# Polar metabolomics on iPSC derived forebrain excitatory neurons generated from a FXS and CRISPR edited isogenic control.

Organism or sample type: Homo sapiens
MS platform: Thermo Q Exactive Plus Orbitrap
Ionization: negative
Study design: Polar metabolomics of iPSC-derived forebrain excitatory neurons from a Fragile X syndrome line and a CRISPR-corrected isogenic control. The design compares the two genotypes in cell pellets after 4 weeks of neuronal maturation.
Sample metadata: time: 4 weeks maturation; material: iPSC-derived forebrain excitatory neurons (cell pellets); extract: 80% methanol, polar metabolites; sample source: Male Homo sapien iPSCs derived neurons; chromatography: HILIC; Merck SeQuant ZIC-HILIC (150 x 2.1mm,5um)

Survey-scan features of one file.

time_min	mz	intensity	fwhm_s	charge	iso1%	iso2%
2.00	846.588	3.0e5	18	-	-	-
2.02	236.096	1.8e6	7	1	11	6
2.02	355.168	3.1e5	11	1	23	-
2.03	293.176	2.8e6	9	1	20	2
2.03	271.228	5.5e5	13	1	18	-
2.05	199.170	1.4e6	10	1	16	-
2.05	213.186	4.3e5	10	-	-	-
2.05	263.142	3.6e5	8	1	16	-
2.05	385.179	3.2e5	10	1	28	-
2.07	109.039	2.7e6	10	-	-	-
2.07	269.140	1.0e6	9	1	16	-
2.07	249.149	4.7e5	14	-	-	-
2.07	265.158	3.5e5	7	1	11	-
2.07	265.108	2.9e5	10	-	-	-
2.07	185.154	2.9e5	10	-	-	-
2.07	795.559	2.7e5	27	-	-	-
2.07	528.310	2.9e6	10	1	33	-
2.07	237.149	4.6e5	9	-	-	-
2.09	530.326	8.2e5	11	1	33	8
2.09	171.138	6.4e5	11	-	-	-
2.09	554.326	2.7e5	10	1	34	-
2.12	937.267	2.4e6	9	1	46	14
2.12	134.046	7.7e5	19	-	-	-
2.12	161.060	2.9e5	10	-	-	-
2.12	763.562	2.7e5	20	1	51	-
2.12	468.129	1.2e8	9	1	21	3
2.12	526.294	8.3e5	10	1	30	-
2.12	502.295	3.4e5	10	1	21	-
2.14	500.279	4.2e6	10	1	27	-
2.14	253.145	1.3e6	9	1	16	-
2.14	209.154	9.0e5	10	1	13	-
2.14	478.294	6.1e5	10	1	23	-
2.16	157.122	1.4e6	11	1	13	-
2.16	209.094	3.7e5	9	-	-	-
2.21	452.279	5.6e5	11	1	27	4
2.21	221.082	4.9e5	7	-	-	-
2.23	87.044	4.8e5	63	-	-	-
2.24	450.263	2.6e5	11	1	23	-
2.26	143.107	4.2e5	14	-	-	-
2.26	556.326	3.6e5	10	1	26	-
2.33	199.115	7.1e5	10	1	9	-
2.35	242.176	1.1e6	7	1	12	-
2.38	267.901	3.5e5	7	1	3	99
2.43	106.040	1.1e7	6	-	-	-
2.43	398.087	3.3e6	6	1	15	3
2.47	285.126	5.5e5	5	1	15	-
2.47	171.102	3.4e5	12	-	-	-
2.47	149.060	2.9e5	7	-	-	-
2.47	215.092	2.8e5	9	-	-	-
2.50	129.055	3.3e6	7	1	6	2
2.50	131.035	2.0e6	65	-	-	-
2.50	91.029	1.9e6	49	-	-	-
2.50	213.963	7.9e5	10	1	7	10
2.50	144.056	6.7e5	139	1	9	-
2.50	556.234	3.7e5	6	1	30	-
2.50	156.056	3.3e5	114	-	-	-
2.50	115.075	2.9e5	72	-	-	-
2.50	917.481	2.8e5	6	2	92	-
2.50	283.119	4.5e5	9	1	12	-
2.52	136.051	8.8e5	51	-	-	-
2.55	135.044	5.7e6	23	1	9	-
2.57	116.906	2.3e7	13	1	1	101
2.57	120.900	7.6e6	14	1	1	12
2.57	160.896	6.5e6	13	1	2	104
2.57	164.890	2.2e6	13	-	-	-
2.57	224.894	5.7e5	12	-	-	-
2.60	222.897	5.1e5	14	-	-	-
2.64	180.033	5.3e5	16	-	-	-
2.67	171.011	4.6e5	14	-	-	-
2.67	398.087	3.5e6	47	1	16	3
2.72	149.000	2.9e5	12	-	-	-
2.74	106.040	8.9e6	4	-	-	-
2.74	142.948	2.9e5	14	-	-	-
2.76	140.950	4.0e5	14	-	-	-
2.81	204.089	6.1e5	84	-	-	-
2.93	166.053	9.7e5	7	-	-	-
2.96	106.040	1.2e7	10	-	-	-
3.01	98.948	1.1e6	7	-	-	-
3.01	100.945	3.7e5	7	-	-	-
3.03	107.035	6.4e6	17	-	-	-
3.03	222.099	3.4e5	16	1	10	-
3.13	166.053	1.0e6	7	-	-	-
3.17	82.945	3.5e6	4	-	-	-
3.17	82.028	1.2e6	42	-	-	-
3.20	121.028	1.8e6	17	-	-	-
3.20	86.939	5.5e5	6	-	-	-
3.22	128.932	2.0e7	6	-	-	-
3.25	106.040	1.4e7	23	-	-	-
3.25	107.035	7.4e6	56	-	-	-
3.25	83.024	3.1e6	43	1	3	-
3.25	91.029	1.8e6	42	1	6	3
3.25	136.050	9.9e5	17	1	8	-
3.25	150.066	8.6e5	120	-	-	-
3.25	108.019	6.4e5	23	-	-	-
3.25	121.040	5.0e5	139	-	-	-
3.25	76.003	3.0e5	39	-	-	-
3.25	117.020	2.9e5	22	-	-	-
3.25	165.077	2.7e5	117	-	-	-
3.25	135.030	2.6e5	107	-	-	-
3.25	123.019	2.6e5	109	-	-	-
3.27	353.049	1.6e6	16	1	21	-
3.27	94.003	3.1e5	14	-	-	-
3.29	82.945	1.8e7	9	1	1	68
3.32	126.935	5.0e7	13	1	2	69
3.32	130.929	5.9e6	13	1	2	-
3.32	202.073	4.6e5	194	-	-	-
3.32	174.078	3.0e5	137	-	-	-
3.32	211.073	2.7e5	22	-	-	-
3.34	82.945	1.9e7	7	-	-	-
3.34	86.939	2.1e6	13	-	-	-
3.41	82.945	1.0e7	4	-	-	-
3.49	82.945	6.8e6	7	-	-	-
3.58	166.053	1.1e6	27	-	-	-
3.61	129.055	4.1e5	29	-	-	-
3.66	166.053	1.1e6	4	-	-	-
3.78	106.040	1.3e7	32	-	-	-
3.78	109.039	2.8e6	140	-	-	-
3.78	83.024	2.8e6	67	-	-	-
3.78	145.051	2.8e6	139	-	-	-
3.78	91.029	1.8e6	59	-	-	-
3.78	121.051	1.4e6	124	-	-	-
3.78	134.035	1.2e6	67	-	-	-
3.78	105.045	1.2e6	139	1	8	-
3.78	82.028	1.1e6	65	1	5	-
3.78	136.051	9.1e5	117	-	-	-
3.78	82.040	7.9e5	64	-	-	-
3.78	81.044	7.7e5	129	-	-	-
3.78	133.991	7.3e5	15	-	-	-
3.78	99.019	5.5e5	59	-	-	-
3.78	137.035	4.8e5	39	-	-	-
3.78	149.046	4.8e5	137	-	-	-
3.78	161.046	3.5e5	139	-	-	-
3.78	134.071	3.1e5	70	-	-	-
3.78	117.020	2.7e5	7	-	-	-
3.80	134.046	3.8e5	16	-	-	-
3.85	168.066	6.7e5	17	1	9	-
4.09	134.046	3.8e5	15	-	-	-
4.12	166.053	1.2e6	32	-	-	-
4.21	94.979	7.8e5	176	-	-	-
4.28	92.974	5.2e6	6	-	-	-
4.36	107.035	6.6e6	25	-	-	-
4.36	117.020	2.5e5	7	-	-	-
4.38	91.029	1.5e6	7	-	-	-
4.41	92.974	1.3e7	9	1	2	38
4.41	134.046	3.6e5	19	-	-	-
4.48	110.975	6.3e5	13	-	-	-
4.53	92.974	9.4e6	7	-	-	-
4.53	75.007	8.1e5	42	-	-	-
4.57	114.055	1.1e6	36	1	7	-
4.60	218.103	7.5e6	25	1	9	1
4.69	106.040	1.1e7	6	-	-	-
4.69	107.035	6.1e6	99	-	-	-
4.69	91.029	1.4e6	29	-	-	-
4.69	134.035	9.6e5	58	-	-	-
4.74	82.953	3.0e5	12	-	-	-
4.77	106.040	9.6e6	4	-	-	-
4.82	112.050	2.7e5	17	-	-	-
4.91	147.044	9.0e5	7	-	-	-
4.92	468.129	5.8e5	6	-	-	-
4.94	190.072	3.6e5	39	-	-	-
4.98	164.071	2.4e7	14	1	10	-
4.98	106.040	1.0e7	26	-	-	-
4.98	94.989	1.8e6	16	-	-	-
4.98	91.029	1.2e6	17	-	-	-
4.98	147.044	1.0e6	9	-	-	-
4.98	169.097	3.3e5	45	-	-	-
5.01	351.133	5.2e5	17	-	-	-
5.01	249.049	2.9e5	24	-	-	-
5.03	206.049	2.6e5	17	-	-	-
5.18	89.023	2.9e6	6	-	-	-
5.20	160.061	3.3e5	16	-	-	-
5.25	89.023	4.8e6	4	-	-	-
5.27	94.979	1.3e6	82	-	-	-
5.27	166.053	1.1e6	13	-	-	-
5.30	89.023	6.6e6	9	1	3	-
5.32	93.033	5.2e5	58	-	-	-
5.34	91.029	1.3e6	20	-	-	-
5.34	148.051	9.8e5	94	-	-	-
5.37	106.040	9.6e6	6	-	-	-
5.37	166.053	1.0e6	6	-	-	-
5.42	89.023	5.1e6	4	-	-	-
5.44	146.965	2.3e6	12	-	-	-
5.47	134.046	2.9e5	9	-	-	-
5.49	89.023	3.6e6	9	-	-	-
5.49	209.949	8.5e5	9	1	14	14
5.52	322.069	5.1e5	7	1	8	4
5.59	128.034	4.5e5	6	-	-	-
5.61	196.072	1.7e7	19	1	9	-
5.61	91.029	8.2e5	6	-	-	-
5.61	93.033	5.4e5	14	-	-	-
5.61	154.061	4.7e5	21	-	-	-
5.61	110.071	3.5e5	21	-	-	-
5.61	134.046	2.8e5	10	-	-	-
5.66	121.051	7.6e5	6	-	-	-
5.66	131.090	6.7e5	7	-	-	-
5.70	237.081	5.5e5	17	-	-	-
5.71	240.090	3.2e5	19	1	17	-
5.73	435.175	7.8e5	16	1	11	6
5.73	238.089	5.4e5	16	-	-	-
5.73	259.073	5.0e5	29	-	-	-
